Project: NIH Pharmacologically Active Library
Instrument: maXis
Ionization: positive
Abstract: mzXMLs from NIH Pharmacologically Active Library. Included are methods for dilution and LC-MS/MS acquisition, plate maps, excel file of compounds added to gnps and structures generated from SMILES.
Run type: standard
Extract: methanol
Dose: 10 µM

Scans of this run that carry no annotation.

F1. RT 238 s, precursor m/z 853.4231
m/e  RA
156.089  49
174.088  51
182.119  46
200.072  42
202.118  40
248.923  37
261.131  37
266.118  34
272.115  34
293.179  35
303.194  54
385.208  37
386.194  63
389.661  44
407.176  37
418.174  40
424.909  42
469.227  100
470.233  71
479.767  46
619.827  39
637.297  45
650.336  42
690.060  42
704.983  42
793.421  35
808.002  54
817.392  39

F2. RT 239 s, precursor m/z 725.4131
m/e  RA
97.064  7
121.065  29
147.084  7
147.120  6
183.120  6
187.119  8
215.137  7
225.126  10
227.144  6
229.121  7
241.151  9
249.138  9
251.179  7
267.170  14
268.175  7
269.186  24
270.190  6
291.174  9
297.189  12
298.190  7
299.197  7
309.187  19
327.195  27
328.192  10
345.207  16
363.217  100
364.218  18
365.221  10

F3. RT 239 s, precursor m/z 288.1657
m/e  RA
103.078  34
108.924  38
111.976  30
112.869  29
116.050  100
121.100  36
126.978  28
131.077  27
134.058  28
140.136  26
142.072  28
143.943  29
144.048  74
145.044  37
161.034  31
169.103  28
171.061  38
172.037  79
172.057  47
185.120  25
186.123  31
196.105  26
199.132  34
203.101  24
215.083  74
224.133  26
233.189  29
286.218  26

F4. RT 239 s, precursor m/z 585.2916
m/e  RA
99.068  31
133.065  34
176.090  31
194.106  47
210.091  32
211.121  37
216.116  55
222.148  67
223.097  71
225.106  40
225.150  34
228.114  32
245.134  31
253.135  100
257.154  31
269.162  31
270.159  98
271.162  57
291.111  29
297.115  31
322.145  34
333.191  29
369.241  35
370.088  31
376.212  30
408.061  30
547.222  45
566.303  51

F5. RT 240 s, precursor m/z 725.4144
m/e  RA
109.062  17
121.065  35
144.094  15
147.116  15
159.120  15
169.098  20
175.048  17
175.114  26
205.123  16
207.129  16
225.125  18
267.175  48
270.191  22
287.191  23
293.023  17
297.176  29
309.178  18
310.184  20
315.202  17
327.194  40
342.012  16
351.063  15
360.056  15
362.254  21
363.213  100
364.219  39
563.758  16
685.435  16

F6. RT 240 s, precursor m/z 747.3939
m/e  RA
214.020  9
263.119  10
272.079  10
282.245  9
296.032  8
306.883  8
313.202  7
332.120  8
359.252  11
362.249  8
363.227  6
385.197  100
386.206  22
387.208  7
390.738  7
403.038  7
403.221  21
404.174  7
427.222  7
440.083  11
454.839  7
469.563  7
482.054  7
533.495  8
550.771  8
569.757  8
606.789  7
646.424  6

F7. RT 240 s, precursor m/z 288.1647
m/e  RA
66.960  20
73.075  21
116.053  21
136.071  17
144.042  29
145.041  17
146.990  17
150.092  21
156.968  22
158.119  12
159.924  19
160.895  17
164.066  27
171.058  25
172.040  44
184.038  14
186.126  18
189.152  17
215.081  100
215.221  11
216.082  22
216.092  12
216.102  18
226.110  14
226.161  17
234.934  16
252.152  18
268.163  12

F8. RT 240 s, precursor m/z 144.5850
m/e  RA
103.953  34
116.049  100
121.861  17
127.038  34

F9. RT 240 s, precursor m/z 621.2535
m/e  RA
149.016  20
168.134  16
169.972  15
190.974  15
192.090  16
210.067  15
218.172  17
249.017  16
259.057  100
259.087  19
259.136  16
260.138  23
263.136  13
277.062  15
291.077  15
309.808  12
313.036  13
332.222  14
350.702  13
367.168  19
377.097  15
386.203  16
403.215  13
423.171  20
434.970  16
459.798  16
524.208  12
559.532  12

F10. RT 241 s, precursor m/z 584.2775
m/e  RA
159.063  16
168.145  15
196.108  16
197.966  10
202.105  11
216.107  13
222.145  44
223.091  100
223.118  16
224.089  14
253.129  13
270.158  16
271.160  27
310.229  16
324.826  16
326.191  15
339.139  22
362.181  11
369.247  15
376.181  15
406.217  16
437.798  16
460.101  20
466.171  13
472.570  12
498.501  17
520.292  12
535.257  14

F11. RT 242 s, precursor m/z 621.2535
m/e  RA
70.920  32
76.941  23
202.098  49
209.113  32
239.089  48
259.059  100
286.110  25
315.739  36
317.869  24
321.224  34
335.921  32
353.016  25
356.026  31
370.459  30
387.006  23
404.847  33
416.779  46
424.486  45
428.362  42
442.483  34
442.906  26
446.650  38
469.809  43
486.825  32
530.231  27
560.280  29
580.516  47
586.314  49

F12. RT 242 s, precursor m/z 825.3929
m/e  RA
165.062  36
167.070  29
226.958  48
254.083  31
259.057  29
265.066  35
272.999  46
281.164  37
281.192  33
282.148  39
285.010  41
307.151  41
324.166  31
337.192  32
370.191  33
429.884  50
437.190  42
462.208  30
496.268  37
522.014  37
542.247  31
557.283  47
599.740  35
653.034  31
662.319  30
671.381  37
690.023  37
825.404  100

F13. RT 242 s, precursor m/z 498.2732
m/e  RA
123.114  26
157.909  27
162.943  15
169.072  12
192.935  16
215.040  15
216.230  12
225.112  17
234.855  21
234.949  6
259.055  100
259.092  15
260.057  35
280.885  12
289.842  15
339.202  10
342.221  9
344.970  20
350.005  14
358.256  11
358.935  23
371.364  10
384.219  12
387.139  11
388.825  10
424.835  19
469.559  18
470.452  4

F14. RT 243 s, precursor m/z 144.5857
m/e  RA
57.991  8
90.040  26
103.953  11
116.046  100
117.048  41
118.063  33
127.034  23
128.039  32
132.040  31

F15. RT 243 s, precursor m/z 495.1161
m/e  RA
193.045  10
258.967  13
259.056  100
259.169  8
260.006  40
260.060  34
260.256  14
261.137  24
262.909  16
263.158  28
263.280  34
277.067  31
350.821  22
370.835  13
406.855  34

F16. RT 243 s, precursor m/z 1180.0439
m/e  RA
198.871  11
205.131  16
245.964  15
259.056  100
260.061  13
261.068  9
282.245  11
338.180  12
345.051  8
400.931  11
548.191  12
570.822  17
578.087  8
661.618  12
715.779  10
750.663  10
758.816  13
802.675  13
845.589  12
943.980  39
946.018  12
947.016  12
947.991  10
950.756  11
960.413  10
972.650  10
1005.708  9
1022.963  8

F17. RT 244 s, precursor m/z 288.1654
m/e  RA
93.986  13
100.113  16
116.048  96
123.116  13
132.965  13
143.063  13
144.044  100
159.064  13
162.943  12
169.103  13
172.037  61
177.045  24
181.015  13
184.119  13
188.127  15
208.110  13
210.127  17
215.081  90
216.087  17
216.936  13
217.097  13
220.096  17
225.157  13
231.184  14
234.946  12
263.151  13
269.207  13
286.214  14

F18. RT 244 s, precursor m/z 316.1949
m/e  RA
59.938  29
61.928  31
72.061  37
108.032  26
116.047  49
119.086  34
123.083  25
130.106  24
144.045  28
145.052  29
146.052  26
154.014  38
154.065  33
157.934  26
166.944  26
171.060  29
172.037  59
172.114  46
198.122  23
215.078  100
217.030  24
224.145  26
227.267  29
228.111  25
243.105  31
260.908  37
271.144  60
314.231  25

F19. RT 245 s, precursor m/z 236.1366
m/e  RA
50.929  37
99.104  25
107.086  32
123.114  30
124.112  22
125.094  23
134.047  20
136.045  28
136.060  37
138.046  22
138.101  18
142.119  100
160.067  23
162.126  23
179.071  16
181.063  21
199.082  20
221.116  17
222.126  18
229.113  10
236.137  23

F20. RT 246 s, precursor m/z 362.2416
m/e  RA
129.070  8
130.071  6
178.081  5
180.091  5
192.089  4
193.096  5
205.100  16
206.106  9
207.116  18
208.119  5
217.103  8
218.107  6
219.113  7
232.109  6
233.128  6
234.126  28
235.130  10
246.122  7
247.131  4
260.141  9
262.155  12
286.156  14
287.168  7
288.180  5
342.221  33
343.224  9
344.235  100
345.240  21

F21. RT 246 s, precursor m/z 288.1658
m/e  RA
57.035  12
91.053  9
116.049  71
117.051  15
128.104  11
132.084  10
139.844  10
144.046  25
145.049  10
153.044  9
159.087  8
160.075  9
170.005  10
171.053  16
172.039  28
173.038  14
184.114  15
185.126  11
194.942  10
208.914  9
209.119  9
210.130  10
215.020  9
215.081  100
216.082  19
217.082  10
268.196  8
286.170  10

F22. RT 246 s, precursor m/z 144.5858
m/e  RA
69.028  15
89.038  11
114.032  15
116.049  100
116.071  18
117.049  15
126.033  15
128.046  10
142.063  19

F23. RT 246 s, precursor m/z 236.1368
m/e  RA
57.997  41
85.946  41
96.019  42
101.949  22
122.966  15
123.116  36
124.110  31
136.055  100
138.056  20
138.958  44
142.120  64
143.128  24
147.115  27
158.901  29
159.114  31
160.105  36
198.925  31
222.123  31

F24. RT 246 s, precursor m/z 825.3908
m/e  RA
107.085  42
131.056  26
144.083  25
159.094  26
165.837  31
201.103  28
237.905  26
282.165  26
296.148  28
318.220  28
342.048  25
351.179  28
353.181  32
434.916  25
445.040  31
455.837  35
482.229  27
496.255  28
556.276  37
556.330  37
568.802  34
583.911  29
601.349  27
636.232  26
716.695  30
748.374  28
766.372  30
825.402  100

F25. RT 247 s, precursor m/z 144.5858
m/e  RA
83.975  20
89.040  16
113.029  10
115.053  14
116.048  100
117.047  14
117.069  17
117.862  12
128.053  21
140.042  15
141.049  10

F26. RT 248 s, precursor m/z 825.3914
m/e  RA
119.032  61
128.118  56
158.007  55
167.062  54
223.112  51
226.101  52
237.108  52
246.911  57
260.112  57
281.170  55
291.148  62
341.177  51
363.137  52
374.870  52
396.322  61
424.187  54
496.251  73
510.379  67
530.314  51
538.267  58
556.275  81
629.677  56
649.332  52
747.365  100
765.385  67
766.352  51
766.393  81
767.399  51

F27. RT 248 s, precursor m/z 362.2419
m/e  RA
129.070  6
179.084  5
203.085  4
204.093  5
205.100  12
206.105  9
207.116  26
217.100  12
218.104  5
219.113  6
220.115  4
232.112  5
233.127  6
234.127  38
235.127  6
246.128  13
247.132  9
248.141  6
260.140  10
261.148  4
262.158  11
263.161  7
286.155  10
316.207  4
342.221  26
343.224  8
344.236  100
345.239  17

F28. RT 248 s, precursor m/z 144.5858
m/e  RA
70.883  12
89.036  8
112.881  8
115.042  13
116.049  100
117.045  11
117.058  14
128.049  9
130.038  10
134.058  10
140.049  10
141.054  9
141.887  8
143.068  11

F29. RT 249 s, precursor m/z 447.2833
m/e  RA
136.073  48
168.090  34
173.142  86
198.139  69
202.104  67
245.147  72
245.953  9
283.078  45
284.130  67
284.184  61
296.179  70
311.162  48
311.239  63
312.941  53
324.962  61
331.221  72
343.146  66
344.157  72
347.340  100
347.741  72
366.150  70
366.432  73
378.203  70
394.948  56
445.220  53

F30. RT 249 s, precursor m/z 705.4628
m/e  RA
103.983  4
129.988  5
226.062  6
227.900  6
234.130  5
253.903  5
271.133  5
272.154  4
294.876  5
300.190  5
301.934  4
312.850  5
320.782  5
344.235  20
346.247  5
359.086  5
362.128  6
362.247  100
362.310  6
362.973  6
363.251  20
364.258  6
367.229  4
406.193  5
492.953  6
506.196  5
510.770  5
520.219  5

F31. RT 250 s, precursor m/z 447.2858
m/e  RA
93.031  12
114.933  12
116.106  12
152.951  14
178.903  10
184.078  10
192.076  9
211.115  11
215.049  7
236.064  9
236.860  14
242.136  11
256.102  11
257.103  9
259.130  12
263.151  13
265.783  8
270.872  7
272.917  9
301.087  12
313.201  9
316.939  11
335.089  12
340.173  10
354.206  11
428.419  10
445.275  9
447.291  100

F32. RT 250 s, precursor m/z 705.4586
m/e  RA
195.865  5
207.106  4
217.100  5
229.098  6
233.128  5
233.998  5
265.186  5
271.136  13
277.148  6
298.197  5
313.251  5
314.933  4
322.777  5
325.357  5
327.893  6
328.185  5
344.236  29
349.927  5
351.944  6
355.155  5
356.303  5
362.247  100
363.167  4
363.247  35
364.261  13
482.994  5
518.228  5
539.812  6

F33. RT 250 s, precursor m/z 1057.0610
m/e  RA
215.853  54
242.892  39
260.054  36
287.127  37
366.208  100
366.242  30
367.205  42
367.240  48
368.248  35
486.965  33
528.138  32
560.996  31
628.878  44
634.917  45
642.972  31
718.748  44
729.911  24
770.622  34
787.399  37
790.916  31
836.382  29
857.973  27
879.987  35
906.608  38
943.964  45
944.005  29
944.983  31
972.227  27

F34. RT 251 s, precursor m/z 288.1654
m/e  RA
78.060  3
95.943  3
100.115  3
102.095  3
102.935  3
103.961  4
109.873  3
112.033  3
115.966  3
116.049  100
117.053  8
123.121  3
143.060  7
144.044  54
145.048  4
160.093  3
165.126  3
167.070  3
170.059  8
171.053  10
172.040  29
173.044  7
184.146  3
185.117  4
187.087  6
197.059  3
215.080  72
216.083  7

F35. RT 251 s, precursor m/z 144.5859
m/e  RA
67.990  7
73.907  8
76.022  9
84.087  9
89.038  10
90.042  7
100.027  6
105.072  9
106.966  9
114.032  8
115.051  7
116.050  100
117.053  23
127.039  16
129.057  8
134.056  8
139.012  9
140.051  8
141.059  16
143.056  6

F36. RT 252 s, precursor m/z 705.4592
m/e  RA
47.048  3
140.065  2
146.929  3
158.959  2
205.103  3
207.112  2
215.076  2
227.081  2
235.163  2
245.169  3
252.133  2
268.147  3
271.139  4
292.148  3
329.394  2
344.172  3
344.235  20
345.240  5
346.243  2
360.913  3
362.248  100
362.970  3
363.250  23
366.214  14
366.413  3
369.942  2
388.809  3
572.740  2

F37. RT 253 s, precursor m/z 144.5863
m/e  RA
89.038  6
100.011  4
101.037  3
104.004  3
104.045  6
115.054  7
116.049  100
116.070  3
117.053  14
118.065  4
127.040  7
127.158  4
128.051  6
129.044  4
129.074  4
130.054  4
140.055  4
141.055  9

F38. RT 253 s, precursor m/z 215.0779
m/e  RA
81.066  22
116.049  100
117.049  18
123.984  18
128.048  21
132.079  16
136.071  18
142.066  18
144.039  14
144.910  24
145.046  15
146.166  10
149.046  12
156.076  14
156.096  11
160.075  18
169.047  15
169.067  23
170.054  22
170.087  16
171.057  18
171.097  20
177.050  15
185.114  16
186.089  16
188.097  10
197.076  12
215.080  15

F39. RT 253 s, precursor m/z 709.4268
m/e  RA
93.996  5
100.939  6
203.158  5
212.268  5
215.210  5
223.133  9
225.124  6
272.143  7
290.755  6
311.018  4
340.324  7
344.139  6
344.229  12
345.236  15
346.241  5
347.685  5
361.871  6
362.246  100
363.249  81
364.251  10
364.381  5
366.143  7
366.213  39
367.219  18
377.878  6
408.934  5
560.804  5
602.712  5

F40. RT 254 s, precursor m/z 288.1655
m/e  RA
64.941  7
103.868  6
116.049  75
117.051  8
118.070  8
134.058  6
141.023  6
141.830  6
143.066  7
144.043  43
145.045  19
146.055  7
153.040  10
155.088  6
156.098  6
171.053  25
172.039  52
173.043  6
185.119  6
187.082  10
188.089  7
190.155  23
210.130  8
215.043  8
215.079  100
216.083  27
217.087  9
251.122  8

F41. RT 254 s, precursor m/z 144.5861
m/e  RA
57.086  32
74.073  31
89.042  32
99.011  29
103.048  40
115.055  28
116.049  100
117.051  24
127.040  30
129.052  36
130.067  32
131.962  25
140.049  25
142.079  12
143.061  35

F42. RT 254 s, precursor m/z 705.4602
m/e  RA
271.141  4
344.233  20
345.238  6
362.247  100
363.249  29
364.250  6

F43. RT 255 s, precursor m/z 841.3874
m/e  RA
108.084  70
160.990  86
196.091  74
199.138  91
210.116  88
226.961  77
263.148  79
290.137  75
296.196  70
307.140  75
309.183  77
350.176  70
354.206  74
365.198  75
368.183  88
375.170  75
377.187  77
393.181  98
397.221  74
518.268  100
573.306  77
574.703  77
642.714  84
658.819  77
781.378  89
804.367  72
823.389  91
825.395  98

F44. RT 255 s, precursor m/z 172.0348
m/e  RA
67.071  7
77.929  13
89.036  13
111.053  6
116.049  100
116.073  5
116.931  10
117.050  17
118.039  9
118.057  11
127.050  11
142.065  9
143.061  5
144.045  22
145.053  13
146.055  11
154.049  10
158.179  10
160.070  10
169.077  7
170.060  12
172.036  10

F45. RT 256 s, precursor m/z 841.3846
m/e  RA
107.072  41
142.063  33
158.124  31
167.067  32
180.101  33
185.114  36
202.092  44
210.121  33
222.114  33
234.129  32
269.079  39
276.115  31
308.156  32
343.135  51
344.153  36
353.121  43
395.212  36
478.263  44
500.279  36
508.223  31
567.739  32
613.972  34
628.742  45
629.846  44
781.393  42
782.398  56
824.398  33
841.389  100

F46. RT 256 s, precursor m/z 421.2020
m/e  RA
109.088  59
130.057  45
140.117  51
145.087  44
149.016  46
188.104  100
189.098  51
191.084  54
198.063  49
202.080  88
209.116  49
216.124  46
231.148  57
232.099  45
232.138  53
240.102  52
244.091  59
244.723  55
251.119  53
260.224  50
271.140  48
279.147  48
324.237  48
329.654  53
331.659  49
337.191  65
338.208  47
397.214  65

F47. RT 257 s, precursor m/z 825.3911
m/e  RA
106.062  39
134.056  50
134.095  42
143.979  39
145.168  41
159.097  42
194.095  38
214.088  42
259.060  43
281.171  39
291.141  63
325.196  39
341.161  39
369.184  49
492.753  42
496.243  42
525.266  40
554.241  69
556.266  100
610.328  42
733.363  74
747.383  41
765.372  62
765.394  85
765.407  61
766.382  64
807.392  76
823.380  93

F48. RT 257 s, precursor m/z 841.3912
m/e  RA
144.072  65
154.128  71
194.092  63
205.080  71
226.955  78
227.972  72
271.111  83
281.170  65
289.131  74
370.141  97
411.840  68
459.247  68
461.254  82
509.250  72
520.273  82
522.218  77
541.051  69
611.401  65
636.291  75
644.415  71
653.771  71
664.292  100
678.863  66
711.253  68
717.344  82
760.362  69
839.371  66
839.458  68

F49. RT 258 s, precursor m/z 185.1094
m/e  RA
98.962  37
101.950  100
116.976  39
134.107  5
155.056  31

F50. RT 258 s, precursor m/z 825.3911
m/e  RA
154.063  15
164.099  21
175.101  15
188.105  17
222.111  21
237.105  15
275.160  15
279.103  15
281.863  25
282.161  18
283.192  16
292.127  15
307.135  18
309.161  15
312.162  15
341.186  19
508.258  16
538.274  15
556.273  32
557.283  32
570.251  15
664.390  15
733.311  15
750.390  24
765.393  51
766.377  30
777.505  16
825.400  100

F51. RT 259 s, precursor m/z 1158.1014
m/e  RA
98.115  14
161.018  14
177.976  15
200.119  12
236.857  12
237.107  100
237.135  31
238.107  13
239.081  13
239.108  21
239.163  15
241.061  12
251.198  15
253.196  12
496.791  11
498.132  11
544.971  10
589.252  10
600.749  10
628.978  10
676.667  12
695.691  11
697.399  10
745.806  14
757.763  10
855.870  12
943.975  13
999.128  10
